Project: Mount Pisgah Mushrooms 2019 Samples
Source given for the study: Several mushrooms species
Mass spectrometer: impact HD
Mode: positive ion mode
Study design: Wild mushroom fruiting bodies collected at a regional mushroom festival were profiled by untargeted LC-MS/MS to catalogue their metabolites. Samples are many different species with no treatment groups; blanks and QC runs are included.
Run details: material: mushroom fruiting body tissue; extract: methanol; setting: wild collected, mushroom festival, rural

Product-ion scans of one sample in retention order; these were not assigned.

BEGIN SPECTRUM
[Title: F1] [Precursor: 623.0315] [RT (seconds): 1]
peak_mz	Height
623.0319	100
540.0049	89
477.9857	35
558.0155	30
393.9631	19
475.9901	18
455.9817	15
415.9661	14
413.9711	10
541.0059	10
331.9445	10
351.9516	7
457.9788	5
289.9333	5
353.9471	5
478.9834	4
395.9611	4
END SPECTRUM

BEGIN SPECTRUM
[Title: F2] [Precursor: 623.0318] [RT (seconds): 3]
peak_mz	Height
623.0317	100
540.0032	85
477.9839	31
558.0151	30
393.9634	18
455.9817	16
475.9896	15
415.9673	11
413.9697	10
541.0063	10
331.9444	9
351.9496	7
457.9783	5
289.9321	4
478.9837	4
END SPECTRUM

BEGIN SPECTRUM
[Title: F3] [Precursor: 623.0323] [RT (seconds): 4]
peak_mz	Height
623.0314	100
540.0037	76
558.0159	26
477.9854	25
475.9893	16
455.9834	16
393.9644	13
413.9695	12
415.9670	9
541.0096	9
331.9440	8
289.9324	6
351.9506	6
457.9788	6
END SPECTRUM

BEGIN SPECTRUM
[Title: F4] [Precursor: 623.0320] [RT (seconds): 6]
peak_mz	Height
623.0316	100
540.0033	79
477.9858	27
558.0143	26
475.9899	18
393.9657	17
455.9827	14
415.9662	11
331.9439	11
413.9695	11
541.0087	11
289.9326	6
351.9532	5
457.9793	5
END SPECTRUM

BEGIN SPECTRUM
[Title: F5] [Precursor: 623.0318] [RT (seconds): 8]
peak_mz	Height
623.0319	100
540.0035	91
477.9851	35
558.0166	31
393.9643	18
475.9889	18
455.9829	14
415.9659	13
413.9707	11
331.9434	10
541.0079	10
289.9301	7
457.9801	5
351.9527	5
END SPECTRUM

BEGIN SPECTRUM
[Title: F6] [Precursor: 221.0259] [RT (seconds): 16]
peak_mz	Height
104.0803	100
105.0843	14
136.9085	10
162.0912	9
172.9319	6
96.0170	4
154.9195	4
188.9792	4
162.9258	4
145.9726	4
98.9479	4
140.9537	4
152.9599	4
END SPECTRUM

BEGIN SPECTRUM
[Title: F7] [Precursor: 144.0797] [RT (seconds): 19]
peak_mz	Height
144.0797	100
84.0525	21
128.0257	6
102.0275	5
110.0254	3
98.0684	2
128.0442	2
72.0492	2
87.0151	2
100.0485	1
81.9867	1
84.0181	1
98.9503	1
END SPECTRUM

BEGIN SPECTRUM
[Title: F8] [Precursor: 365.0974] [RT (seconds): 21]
peak_mz	Height
365.0981	100
203.0352	29
185.0216	6
140.0464	5
166.0612	4
170.9771	4
109.0018	4
147.0200	3
148.9897	3
220.0455	3
182.0618	3
337.1946	3
205.0513	3
219.0787	3
END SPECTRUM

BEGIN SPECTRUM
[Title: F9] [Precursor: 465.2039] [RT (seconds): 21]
peak_mz	Height
304.1274	100
303.1440	66
465.2048	19
250.0941	12
305.1332	10
188.0724	9
235.0943	9
116.0438	8
286.1135	7
194.0647	6
238.0889	5
218.0634	5
176.0521	5
190.0652	4
174.0551	4
167.0629	4
285.1268	4
261.0244	4
219.0674	4
236.0787	4
END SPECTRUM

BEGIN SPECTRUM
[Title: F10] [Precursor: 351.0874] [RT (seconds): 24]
peak_mz	Height
98.9482	100
142.9794	91
203.0050	85
221.0168	80
179.0028	69
160.9914	58
100.9643	42
197.0162	30
116.9603	26
187.0106	22
205.0208	20
223.0350	18
158.9771	17
176.9893	17
140.0454	15
140.9637	13
144.9945	11
194.9980	11
163.0071	11
118.9760	10
134.9738	10
184.9986	7
128.0468	6
265.0472	6
175.0241	6
239.0330	6
286.0818	6
198.0148	5
END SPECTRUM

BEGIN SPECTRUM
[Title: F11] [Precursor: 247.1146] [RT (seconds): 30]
peak_mz	Height
84.0156	100
184.0791	46
72.0500	30
156.0786	26
130.0251	21
118.0622	8
119.0610	5
230.0838	5
138.0786	5
149.0411	5
147.0938	5
110.0707	5
132.0199	5
104.9815	4
229.0976	4
END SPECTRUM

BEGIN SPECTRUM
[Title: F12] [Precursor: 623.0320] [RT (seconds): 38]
peak_mz	Height
623.0314	100
540.0042	91
477.9848	32
558.0157	29
393.9637	18
475.9897	17
455.9839	17
415.9670	12
541.0063	11
413.9709	11
331.9447	8
351.9517	6
289.9304	6
457.9795	6
353.9465	4
333.9393	4
END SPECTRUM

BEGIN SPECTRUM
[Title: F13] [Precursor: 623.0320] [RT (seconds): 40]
peak_mz	Height
623.0313	100
540.0037	79
477.9855	28
558.0150	25
475.9891	19
393.9637	16
455.9817	16
413.9704	11
415.9668	11
331.9435	9
541.0078	9
351.9505	7
289.9308	5
457.9793	4
373.9575	4
395.9568	4
478.9872	4
END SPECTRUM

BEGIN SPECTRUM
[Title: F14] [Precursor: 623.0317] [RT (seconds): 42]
peak_mz	Height
623.0314	100
540.0045	91
477.9854	36
558.0155	31
475.9893	22
455.9825	20
393.9641	20
415.9679	15
413.9700	14
331.9451	12
541.0034	11
351.9516	8
457.9774	7
289.9318	7
478.9840	4
END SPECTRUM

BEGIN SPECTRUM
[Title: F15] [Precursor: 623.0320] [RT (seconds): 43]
peak_mz	Height
623.0315	100
540.0045	89
477.9850	34
558.0143	31
393.9635	22
475.9907	18
455.9835	16
415.9658	15
413.9717	12
541.0065	10
351.9509	9
331.9445	9
289.9307	7
457.9793	4
353.9458	4
478.9857	4
329.9461	4
395.9587	4
END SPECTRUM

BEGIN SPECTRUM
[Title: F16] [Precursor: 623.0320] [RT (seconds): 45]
peak_mz	Height
623.0316	100
540.0042	86
477.9860	32
558.0164	28
475.9897	18
455.9821	18
393.9643	16
413.9693	13
415.9655	10
541.0067	9
331.9442	9
289.9311	6
351.9510	6
457.9814	5
353.9482	4
290.9164	4
478.9839	4
END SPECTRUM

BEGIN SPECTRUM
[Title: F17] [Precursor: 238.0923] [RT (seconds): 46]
peak_mz	Height
146.0742	100
105.0429	17
118.0404	17
120.0558	17
129.0452	13
119.0503	12
144.0568	9
192.0841	9
130.0543	6
84.9311	5
177.0375	5
106.0437	4
END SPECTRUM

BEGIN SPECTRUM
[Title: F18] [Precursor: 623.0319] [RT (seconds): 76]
peak_mz	Height
623.0303	100
540.0034	89
477.9862	29
558.0164	27
393.9637	19
475.9908	17
455.9833	16
415.9668	10
331.9438	10
413.9703	10
541.0073	9
351.9515	7
457.9777	6
289.9317	4
269.9240	4
395.9620	4
END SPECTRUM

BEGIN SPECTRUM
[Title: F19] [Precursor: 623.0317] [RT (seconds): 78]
peak_mz	Height
623.0317	100
540.0032	86
477.9861	32
558.0140	26
475.9891	17
393.9623	15
455.9825	15
415.9663	12
413.9708	10
331.9444	10
541.0083	7
351.9497	6
457.9808	5
290.9157	4
395.9629	4
559.0156	4
END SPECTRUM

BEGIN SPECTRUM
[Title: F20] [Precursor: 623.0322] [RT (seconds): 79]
peak_mz	Height
623.0323	100
540.0037	89
477.9850	29
558.0138	27
393.9641	19
475.9892	19
455.9810	15
415.9663	12
413.9709	10
541.0070	9
331.9431	8
457.9762	5
289.9303	4
351.9513	4
291.9268	4
END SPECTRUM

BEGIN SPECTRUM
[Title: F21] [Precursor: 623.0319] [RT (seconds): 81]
peak_mz	Height
623.0324	100
540.0035	83
477.9850	31
558.0145	25
393.9629	17
475.9909	16
455.9819	15
415.9669	11
413.9706	11
331.9440	10
541.0078	9
351.9493	6
457.9792	6
289.9321	5
478.9820	4
END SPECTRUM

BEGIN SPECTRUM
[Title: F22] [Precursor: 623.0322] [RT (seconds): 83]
peak_mz	Height
623.0311	100
540.0041	85
477.9849	33
558.0150	23
393.9634	16
475.9894	16
455.9833	15
415.9662	12
413.9726	10
541.0092	9
331.9451	8
351.9527	6
457.9774	6
353.9456	5
478.9845	4
END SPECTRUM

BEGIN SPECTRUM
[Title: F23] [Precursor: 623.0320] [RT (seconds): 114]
peak_mz	Height
623.0318	100
540.0040	87
477.9850	30
558.0141	28
393.9647	18
455.9824	15
475.9887	14
415.9666	12
331.9429	10
413.9706	10
541.0043	8
351.9500	7
457.9801	5
289.9337	5
END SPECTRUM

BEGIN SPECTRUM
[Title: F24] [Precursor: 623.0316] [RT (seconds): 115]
peak_mz	Height
623.0322	100
540.0042	87
477.9861	32
558.0144	31
475.9909	17
393.9646	15
455.9828	14
415.9652	13
413.9703	11
541.0046	9
331.9445	8
351.9516	7
289.9319	5
457.9827	4
353.9434	4
END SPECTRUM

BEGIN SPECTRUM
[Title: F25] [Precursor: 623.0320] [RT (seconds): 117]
peak_mz	Height
623.0322	100
540.0035	89
477.9849	29
558.0156	26
393.9638	17
475.9912	17
455.9818	14
415.9658	12
413.9721	12
541.0087	9
331.9436	8
289.9308	6
351.9521	6
457.9774	5
559.0173	4
END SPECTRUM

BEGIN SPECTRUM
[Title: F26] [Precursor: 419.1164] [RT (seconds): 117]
peak_mz	Height
247.0346	100
229.0230	68
265.0448	48
142.9794	41
160.9911	40
179.0036	32
187.0082	29
197.0153	19
100.9644	16
205.0201	14
203.0051	12
221.0166	12
227.1096	12
248.0374	11
168.9968	11
333.0738	10
223.0333	8
124.9680	8
230.0259	8
184.9935	7
98.9494	5
118.9775	4
169.9977	4
228.1140	3
419.1154	3
144.9959	3
334.0835	2
375.0858	2
END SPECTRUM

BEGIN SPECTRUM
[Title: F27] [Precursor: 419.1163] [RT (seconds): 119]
peak_mz	Height
247.0344	100
229.0225	65
142.9792	42
265.0460	41
160.9912	38
179.0031	28
187.0090	27
205.0201	21
227.1091	17
197.0159	15
100.9639	15
203.0055	13
221.0173	9
124.9673	9
248.0385	9
223.0319	8
184.9938	7
333.0752	7
168.9980	6
98.9483	6
266.0522	4
419.1120	4
118.9761	4
230.0257	4
144.9931	4
204.0092	2
161.9960	2
143.9830	2
END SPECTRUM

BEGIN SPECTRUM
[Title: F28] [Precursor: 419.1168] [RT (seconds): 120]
peak_mz	Height
247.0345	100
229.0224	67
160.9915	54
142.9787	50
265.0463	47
227.1095	38
187.0089	31
179.0031	29
100.9645	20
197.0155	19
205.0202	18
203.0052	16
221.0170	12
223.0346	10
248.0375	10
168.9973	9
333.0755	8
124.9665	7
230.0277	7
266.0489	6
184.9929	6
419.1134	6
144.9953	6
118.9762	5
98.9463	4
289.0449	3
206.0283	3
213.0565	3
END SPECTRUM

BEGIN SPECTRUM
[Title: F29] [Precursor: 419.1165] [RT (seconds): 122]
peak_mz	Height
247.0342	100
227.1099	90
229.0223	56
142.9792	44
160.9917	33
265.0455	33
179.0045	30
187.0099	23
197.0149	17
205.0215	16
100.9638	14
333.0779	11
168.9975	9
203.0046	7
221.0165	7
144.9937	7
184.9922	6
118.9770	6
223.0313	6
124.9666	6
230.0255	6
248.0364	5
228.1127	5
419.1150	4
266.0520	4
169.9982	4
213.0550	3
163.0072	3
END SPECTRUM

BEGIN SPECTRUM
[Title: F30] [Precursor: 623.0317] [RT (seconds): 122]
peak_mz	Height
623.0316	100
540.0035	88
477.9846	33
558.0144	28
393.9632	18
475.9870	15
455.9816	14
415.9669	11
413.9692	11
331.9431	8
541.0078	8
351.9519	7
457.9778	6
289.9323	5
433.1710	4
373.9555	4
END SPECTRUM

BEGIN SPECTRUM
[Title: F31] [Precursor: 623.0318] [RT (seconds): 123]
peak_mz	Height
623.0323	100
540.0037	94
477.9856	34
558.0145	28
455.9826	20
393.9640	19
475.9904	18
541.0068	12
415.9663	11
413.9714	10
331.9441	10
351.9509	6
289.9329	6
457.9799	5
478.9819	5
353.9500	4
395.9594	4
END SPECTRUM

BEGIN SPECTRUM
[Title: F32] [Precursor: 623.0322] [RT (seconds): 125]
peak_mz	Height
540.0046	100
623.0319	100
477.9861	35
558.0159	27
475.9893	20
393.9639	19
455.9825	14
413.9708	14
415.9667	13
331.9441	10
351.9529	9
541.0054	8
289.9320	7
457.9782	6
269.9248	6
291.9254	5
END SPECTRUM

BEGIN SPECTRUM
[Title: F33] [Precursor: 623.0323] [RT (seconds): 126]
peak_mz	Height
623.0315	100
540.0042	90
477.9854	31
558.0154	27
475.9884	19
393.9639	17
455.9816	14
415.9677	11
413.9726	10
541.0092	10
351.9500	8
331.9443	8
457.9794	6
289.9307	5
478.9850	4
END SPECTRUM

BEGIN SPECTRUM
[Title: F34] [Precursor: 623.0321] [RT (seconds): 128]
peak_mz	Height
623.0312	100
540.0042	91
477.9842	33
558.0156	29
475.9901	19
393.9635	18
455.9838	17
413.9719	14
415.9677	13
541.0058	9
331.9449	8
351.9515	7
289.9340	5
353.9456	5
269.9236	4
478.9822	4
457.9792	4
END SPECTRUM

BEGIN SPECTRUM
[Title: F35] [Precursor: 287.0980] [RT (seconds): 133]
peak_mz	Height
287.0966	100
183.0447	19
165.0348	16
243.0762	8
193.0308	7
166.0364	5
151.0218	5
199.0449	4
203.0403	4
182.9767	4
END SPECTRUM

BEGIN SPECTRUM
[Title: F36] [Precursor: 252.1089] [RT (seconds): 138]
peak_mz	Height
146.0744	100
192.0832	20
121.0405	14
119.0476	10
129.0461	9
118.0398	9
105.0436	7
147.0764	7
120.0558	6
206.1009	6
103.0289	4
128.0379	3
131.0500	3
91.0260	3
END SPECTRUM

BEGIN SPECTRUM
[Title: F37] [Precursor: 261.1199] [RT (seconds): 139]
peak_mz	Height
113.0338	100
95.0214	49
71.0192	37
131.0480	10
88.9962	9
70.9813	6
143.0643	5
120.0542	4
72.0220	4
114.0392	4
85.0386	4
226.2258	4
236.9342	4
65.0074	3
67.0215	3
END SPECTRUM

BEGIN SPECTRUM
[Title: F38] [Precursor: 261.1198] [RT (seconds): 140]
peak_mz	Height
113.0344	100
71.0188	43
95.0217	38
67.0225	7
131.0466	6
88.9940	6
85.0358	5
132.0496	3
115.0370	3
END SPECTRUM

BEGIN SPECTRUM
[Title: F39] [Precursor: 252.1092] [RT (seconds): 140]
peak_mz	Height
146.0737	100
121.0401	20
192.0843	12
117.0315	12
147.0795	12
105.0442	9
131.0565	7
119.0487	7
91.0253	7
237.8928	6
186.9287	5
164.9707	5
END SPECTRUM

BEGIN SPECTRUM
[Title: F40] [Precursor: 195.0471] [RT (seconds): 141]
peak_mz	Height
149.0378	100
177.0345	54
121.0409	21
103.0262	18
107.0237	13
131.0263	12
135.0240	8
81.0404	4
150.0423	4
178.0391	4
108.0301	4
93.0430	3
195.0502	3
79.0251	3
91.0282	3
159.0330	2
161.0329	2
160.0304	2
94.0430	2
END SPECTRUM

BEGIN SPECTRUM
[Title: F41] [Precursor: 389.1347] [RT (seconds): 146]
peak_mz	Height
389.1332	100
229.0534	51
183.0432	18
230.0546	9
285.0743	5
END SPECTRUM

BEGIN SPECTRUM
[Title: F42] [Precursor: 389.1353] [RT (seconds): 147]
peak_mz	Height
389.1343	100
229.0517	43
183.0453	20
285.0811	11
257.0266	7
END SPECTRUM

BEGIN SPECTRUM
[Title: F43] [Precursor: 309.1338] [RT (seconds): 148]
peak_mz	Height
146.0747	100
192.0828	58
119.0493	16
215.0159	12
105.0412	8
147.0786	5
189.0361	5
193.0257	5
263.1299	4
122.9895	4
END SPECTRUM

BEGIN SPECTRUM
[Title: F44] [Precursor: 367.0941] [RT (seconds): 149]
peak_mz	Height
217.0330	100
189.0365	56
218.0366	12
235.0438	9
190.0390	7
219.0406	2
END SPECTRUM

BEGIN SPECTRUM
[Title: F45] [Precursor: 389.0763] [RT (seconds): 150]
peak_mz	Height
257.0276	100
229.0531	20
285.0805	9
258.0321	6
167.0130	5
197.0195	4
213.0580	4
END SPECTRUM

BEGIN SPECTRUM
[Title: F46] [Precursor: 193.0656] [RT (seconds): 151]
peak_mz	Height
177.0356	100
131.0259	70
103.0281	43
107.0221	33
149.0373	31
159.0224	23
135.0210	17
121.0402	14
121.0029	12
187.0308	11
160.0350	9
105.0423	6
95.0235	5
84.9308	5
91.0274	5
132.0340	4
77.0090	4
105.0185	3
108.0302	3
150.0428	3
END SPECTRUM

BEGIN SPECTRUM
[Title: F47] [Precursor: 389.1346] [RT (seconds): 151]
peak_mz	Height
389.1335	100
229.0536	18
285.0780	16
213.0551	7
261.0830	4
286.0843	4
257.0453	4
235.0564	3
199.0399	3
287.0286	3
232.9995	3
END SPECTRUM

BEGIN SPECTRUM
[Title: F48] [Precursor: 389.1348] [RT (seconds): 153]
peak_mz	Height
389.1346	100
229.0523	33
285.0835	11
183.0470	6
127.0124	3
230.0570	3
201.0593	2
195.0831	2
213.0549	2
286.0821	2
251.9558	2
315.0913	1
203.0029	1
173.0313	1
END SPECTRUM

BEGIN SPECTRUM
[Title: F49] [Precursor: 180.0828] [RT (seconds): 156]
peak_mz	Height
121.0403	100
103.0280	43
91.0264	15
93.0414	14
105.0177	11
77.0075	10
122.0422	6
104.0316	5
95.0177	4
102.0207	3
79.0267	3
65.0071	3
98.9481	3
120.0570	3
136.0505	3
END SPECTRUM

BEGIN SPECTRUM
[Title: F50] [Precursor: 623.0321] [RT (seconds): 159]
peak_mz	Height
623.0325	100
540.0041	80
477.9855	31
558.0154	25
475.9904	16
393.9647	16
455.9838	15
413.9698	11
415.9673	9
541.0098	9
331.9432	9
351.9502	7
289.9315	5
457.9793	4
END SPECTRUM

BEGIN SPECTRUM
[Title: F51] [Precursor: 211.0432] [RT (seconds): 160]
peak_mz	Height
165.0344	100
119.0243	19
147.0228	12
137.0364	12
150.0096	11
193.0325	7
166.0381	6
91.0260	5
151.0187	5
84.9299	3
120.0293	3
123.0222	2
END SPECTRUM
